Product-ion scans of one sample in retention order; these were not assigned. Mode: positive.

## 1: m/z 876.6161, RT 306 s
152.8482 (int. 127); 176.8825 (int. 383); 251.9909 (int. 64); 590.6469 (int. 127); 592.6192 (int. 318); 594.6326 (int. 127); 610.6715 (int. 127); 612.6597 (int. 127); 646.6019 (int. 1000); 648.5975 (int. 635); 659.6068 (int. 127); 660.5925 (int. 127); 690.6138 (int. 621); 692.6096 (int. 374)

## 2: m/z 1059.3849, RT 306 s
234.1003 (int. 13); 242.8242 (int. 13); 286.9822 (int. 13); 314.9917 (int. 13); 375.0505 (int. 13); 381.1636 (int. 13); 646.5948 (int. 25); 648.6119 (int. 25); 780.5208 (int. 38); 781.5223 (int. 25); 811.5264 (int. 25); 1029.4285 (int. 25); 1056.0989 (int. 25); 1059.3853 (int. 1000)

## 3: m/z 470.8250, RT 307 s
71.9342 (int. 200); 72.9833 (int. 200); 76.0206 (int. 200); 176.8771 (int. 1000); 190.1619 (int. 200); 262.0575 (int. 200); 282.0919 (int. 200); 304.3556 (int. 200); 333.6994 (int. 200); 336.1093 (int. 200); 372.7574 (int. 200); 376.1432 (int. 200); 388.1734 (int. 200); 389.9392 (int. 200)

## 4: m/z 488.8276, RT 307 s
57.9677 (int. 164); 88.0081 (int. 164); 94.9330 (int. 164); 96.9289 (int. 164); 153.0447 (int. 164); 176.8771 (int. 1000); 179.9142 (int. 164); 221.1823 (int. 164); 226.7938 (int. 164); 247.1292 (int. 164); 276.8014 (int. 164); 286.2212 (int. 164); 292.8571 (int. 820); 452.7188 (int. 328)

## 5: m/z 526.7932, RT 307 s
120.8603 (int. 200); 176.8808 (int. 1000); 178.8827 (int. 200); 187.0353 (int. 400); 200.0171 (int. 200); 215.9900 (int. 400); 250.9771 (int. 200); 291.3631 (int. 200); 292.8571 (int. 200); 300.8109 (int. 200); 310.9916 (int. 200); 314.7925 (int. 200); 317.0932 (int. 200); 358.7842 (int. 400)

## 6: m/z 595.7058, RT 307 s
102.0818 (int. 500); 176.8827 (int. 1000); 178.8733 (int. 500); 184.0738 (int. 500); 191.9335 (int. 500); 196.8516 (int. 500); 314.8100 (int. 1000); 335.9496 (int. 500); 336.8646 (int. 500); 354.7864 (int. 500); 390.8417 (int. 500); 407.8770 (int. 500); 471.8327 (int. 500); 493.4249 (int. 500)

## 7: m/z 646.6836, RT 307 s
124.8809 (int. 159); 146.1812 (int. 159); 161.9649 (int. 159); 172.8740 (int. 159); 176.8808 (int. 1000); 178.8827 (int. 159); 179.1346 (int. 159); 215.9569 (int. 159); 234.7504 (int. 159); 325.1469 (int. 159); 341.7885 (int. 318); 450.8608 (int. 318); 460.7229 (int. 318); 590.6339 (int. 636)

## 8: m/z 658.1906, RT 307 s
54.0174 (int. 76); 67.9131 (int. 76); 94.9330 (int. 151); 104.9889 (int. 76); 138.9213 (int. 151); 150.0879 (int. 76); 176.8808 (int. 378); 178.8846 (int. 76); 436.7449 (int. 227); 598.1512 (int. 151); 614.3242 (int. 151); 628.1779 (int. 227); 640.1932 (int. 151); 658.1826 (int. 1000)

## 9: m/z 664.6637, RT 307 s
47.9520 (int. 250); 94.9316 (int. 250); 109.9597 (int. 250); 145.1499 (int. 250); 176.8808 (int. 750); 197.2007 (int. 250); 225.1566 (int. 250); 256.0431 (int. 250); 370.7793 (int. 500); 394.9785 (int. 250); 433.5318 (int. 250); 440.7395 (int. 500); 658.1826 (int. 1000); 658.3521 (int. 500)

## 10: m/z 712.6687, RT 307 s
66.0168 (int. 167); 176.8864 (int. 502); 316.8055 (int. 335); 418.8805 (int. 335); 443.7422 (int. 335); 448.7029 (int. 335); 452.7068 (int. 335); 454.7275 (int. 502); 470.7557 (int. 335); 472.7367 (int. 335); 508.6816 (int. 1000); 550.7021 (int. 335); 552.6860 (int. 669); 606.6675 (int. 335)

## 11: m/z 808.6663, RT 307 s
116.0879 (int. 183); 160.8668 (int. 183); 176.8864 (int. 365); 177.0472 (int. 183); 178.8770 (int. 548); 193.8248 (int. 183); 199.2288 (int. 183); 550.7054 (int. 730); 568.7156 (int. 365); 591.6384 (int. 548); 592.6370 (int. 1000); 600.6491 (int. 365); 648.6735 (int. 730); 791.9535 (int. 365)

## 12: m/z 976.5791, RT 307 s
130.1606 (int. 100); 141.8252 (int. 100); 162.9125 (int. 100); 176.8808 (int. 201); 190.9806 (int. 100); 208.0565 (int. 100); 269.2798 (int. 100); 296.3427 (int. 100); 728.5416 (int. 1000); 729.5396 (int. 302); 730.5421 (int. 502); 746.5868 (int. 500); 748.5580 (int. 201); 750.5781 (int. 201)

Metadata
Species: Homo sapiens
Mass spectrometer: ABI Sciex 6600 TripleTOF
Study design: Untargeted metabolomics of MCF-7 breast cancer cells comparing control cells with YEATS4 knockdown cells. The study tests how this histone crotonylation reader affects fatty acid metabolism. Pooled QC samples were also run.
Strain: MCF-7
Genotype: YEATS6 knockdown
Material: breast cancer cells
Run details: sample source: MCF-7 cell; chromatography: Reversed phase; ACQUITY UPLC BEH Amide (100 x 2.1mm,1.7um)
Project: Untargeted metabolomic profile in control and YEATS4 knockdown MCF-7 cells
